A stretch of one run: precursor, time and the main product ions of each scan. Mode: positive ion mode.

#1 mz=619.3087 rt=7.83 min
619.309 100
617.359 4
596.599 3
596.112 3
539.341 3
500.358 5
499.363 8
308.043 4
177.109 3
149.018 4

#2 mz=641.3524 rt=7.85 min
639.689 3
639.525 3
639.386 7
638.520 6
596.608 6
563.400 11
562.400 27
561.396 100
308.040 5
268.298 5
133.082 3

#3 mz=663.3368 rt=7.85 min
663.336 100
661.396 4
583.401 2
563.391 2
562.398 2
544.387 2
543.386 4
371.160 1

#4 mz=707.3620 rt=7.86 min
707.363 100
705.414 15
607.437 3
606.435 2
587.415 6

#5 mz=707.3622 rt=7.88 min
707.362 100
705.417 12
607.425 3
605.417 2
587.410 2
133.087 2

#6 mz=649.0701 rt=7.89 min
649.070 88
647.068 100
635.069 4
600.359 5
590.049 6
589.051 7
587.043 5
568.072 4
567.065 19
566.069 12
565.067 14
525.056 4
523.063 4
505.046 3
482.018 5
481.035 4
479.028 5
292.140 5
262.127 4
219.113 16
206.105 4
201.102 4

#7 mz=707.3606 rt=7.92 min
707.360 100
705.421 20
177.110 5
133.087 5

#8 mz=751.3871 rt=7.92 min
751.387 100
749.448 7
631.429 6

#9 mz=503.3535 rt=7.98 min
503.353 100
451.210 5
433.194 11
415.178 8
397.163 4
380.167 4
379.161 5

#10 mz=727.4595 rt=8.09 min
727.461 100
726.503 7
726.009 7

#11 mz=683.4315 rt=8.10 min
683.433 100
682.977 15
682.473 20
681.970 20

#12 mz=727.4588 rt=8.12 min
727.459 100
726.006 1
725.970 1

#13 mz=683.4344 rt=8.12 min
683.434 100
682.970 3
682.481 6
681.971 9

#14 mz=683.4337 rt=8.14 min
683.433 100
682.991 1
682.466 2
681.965 1

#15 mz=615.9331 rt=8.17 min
615.934 100
613.346 4
551.303 4
490.303 6
310.346 5
291.232 4
247.202 6
221.144 4
177.110 8

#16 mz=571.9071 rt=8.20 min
571.905 100
569.321 5
542.353 3
446.269 3
445.764 8
375.194 4
348.706 3
326.693 5
322.215 3
310.342 8
247.199 6
177.110 4
144.072 3
133.083 10

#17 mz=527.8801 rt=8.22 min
527.880 100
526.315 3
525.287 2
498.323 4
402.244 2
401.737 7
366.244 3
360.303 2
322.219 3
310.347 7
304.678 3
177.116 3
144.077 2

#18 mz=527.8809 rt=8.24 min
527.879 100
525.833 4
310.345 15
304.674 5
177.112 7
133.086 6

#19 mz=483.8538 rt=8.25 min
483.855 100
481.252 5
310.343 8
304.681 6
283.166 4
278.192 10
234.171 5
190.138 6
133.082 4
102.092 4

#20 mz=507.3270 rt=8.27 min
507.326 100
498.320 1
421.216 1
415.177 1
381.184 1
379.727 1
379.154 1
310.340 1
243.122 1
199.095 1
171.062 2
155.065 2
142.057 1

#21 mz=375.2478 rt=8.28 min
375.248 100
285.268 6
284.263 12
283.260 8
250.107 4
249.108 5

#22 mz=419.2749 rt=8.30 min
419.274 100
417.381 3
416.374 2
328.356 3
315.216 3
298.280 18
297.276 20
293.135 7
271.194 2
171.059 3
155.069 3
146.118 3
127.035 3
102.093 2

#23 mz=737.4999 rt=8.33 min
737.501 100

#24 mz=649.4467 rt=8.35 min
649.447 100

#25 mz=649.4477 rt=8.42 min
649.446 100
133.080 4

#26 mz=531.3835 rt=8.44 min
531.381 100

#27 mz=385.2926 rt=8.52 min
385.292 100
325.329 1
324.324 2
298.280 2
297.277 11

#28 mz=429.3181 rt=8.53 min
429.317 100
427.207 12
325.322 2
324.322 5
310.276 1
309.279 4
142.936 2

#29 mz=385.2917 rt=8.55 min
385.291 100
325.328 2
324.325 6
310.308 2
299.282 2
298.281 15
297.276 66

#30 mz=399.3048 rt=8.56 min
399.306 100
397.212 8
310.278 5
309.275 13
283.264 3

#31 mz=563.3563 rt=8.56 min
563.356 100
561.394 20
560.858 5
427.202 5
177.110 4
144.076 4
133.086 4

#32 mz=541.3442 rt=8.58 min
541.343 100
539.338 4
538.832 5
340.318 6
333.187 4
283.259 2
221.137 3
177.110 5
166.088 4
133.085 4

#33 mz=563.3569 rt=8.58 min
563.357 100
561.396 19
560.854 5
560.361 5
427.209 7
210.113 5
177.111 6
133.088 8

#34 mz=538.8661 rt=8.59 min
419.222 62
377.212 66
340.319 100
177.111 92
166.088 91
144.077 48
133.086 61

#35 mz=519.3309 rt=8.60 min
519.330 100
517.371 12
516.823 5
516.327 5
333.191 5
289.162 2
177.110 5
166.087 2
144.074 5
133.085 7

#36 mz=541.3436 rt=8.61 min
541.340 100
538.342 5
497.316 6
340.316 14
289.154 5
283.256 9
178.115 6
166.090 6
144.075 9
133.085 10

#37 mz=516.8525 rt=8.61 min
399.268 57
377.208 61
289.158 60
188.105 56
187.134 64
177.112 96
166.087 100
144.074 98
133.085 94

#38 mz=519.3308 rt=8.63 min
519.329 100
517.369 16
516.809 8
333.190 6
289.161 4
166.091 4
133.089 6

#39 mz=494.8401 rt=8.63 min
413.302 43
377.212 29
375.199 43
333.189 43
221.132 55
177.110 100
175.097 38
166.088 52
144.075 70
133.086 63
117.091 24

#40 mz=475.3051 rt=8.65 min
475.305 100
473.345 12
473.236 8
472.290 5
472.237 6
377.205 6
333.190 5
331.174 3
312.297 4
311.294 14
144.077 6
133.087 5

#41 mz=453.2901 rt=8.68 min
453.290 100
451.283 4
450.790 4
450.291 5
371.309 3
370.301 4
369.297 5
333.183 5
184.044 4
177.111 5
144.075 4
133.083 8

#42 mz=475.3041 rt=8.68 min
475.303 100
473.337 15
473.225 10
472.810 6
472.240 6
333.185 8
311.294 6
133.086 5

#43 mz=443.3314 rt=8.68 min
443.332 100
413.292 2
310.280 7
309.277 18
296.329 2
286.032 2
199.010 2

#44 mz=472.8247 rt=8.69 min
471.232 100
333.192 5
311.292 6
289.161 6
142.937 17
133.085 6

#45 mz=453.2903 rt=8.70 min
453.289 100
450.785 8
370.294 13
369.295 11
144.073 9

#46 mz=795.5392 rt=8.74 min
795.542 100

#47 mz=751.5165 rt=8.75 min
751.515 100

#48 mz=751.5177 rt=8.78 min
751.517 100

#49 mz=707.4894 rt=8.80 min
707.490 100
707.311 1

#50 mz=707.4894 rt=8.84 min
707.489 100
367.176 3

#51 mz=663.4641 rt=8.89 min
663.462 100
663.311 3

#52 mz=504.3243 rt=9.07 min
504.326 100
501.372 8
377.211 5
333.191 5
177.108 6
144.074 6
133.083 6

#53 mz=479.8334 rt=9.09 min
421.244 62
377.216 100
177.110 68
144.074 71
133.088 63

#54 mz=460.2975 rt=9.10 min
460.297 100
377.206 14
177.111 18

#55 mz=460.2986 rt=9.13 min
460.297 100
457.787 11
177.107 11

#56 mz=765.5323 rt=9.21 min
765.534 100
283.257 5

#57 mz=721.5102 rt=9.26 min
721.509 100
283.260 3

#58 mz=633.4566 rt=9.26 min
633.455 100

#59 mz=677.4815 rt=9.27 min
677.483 100
283.262 2

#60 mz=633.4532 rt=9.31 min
633.453 100
633.349 1

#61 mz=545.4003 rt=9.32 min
545.400 100
545.296 3

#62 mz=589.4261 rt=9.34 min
589.426 100

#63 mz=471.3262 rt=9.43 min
471.325 100
414.319 11
413.319 7

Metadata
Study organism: Homo sapiens
Mass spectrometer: maXis
Run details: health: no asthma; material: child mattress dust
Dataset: Mattress Dust
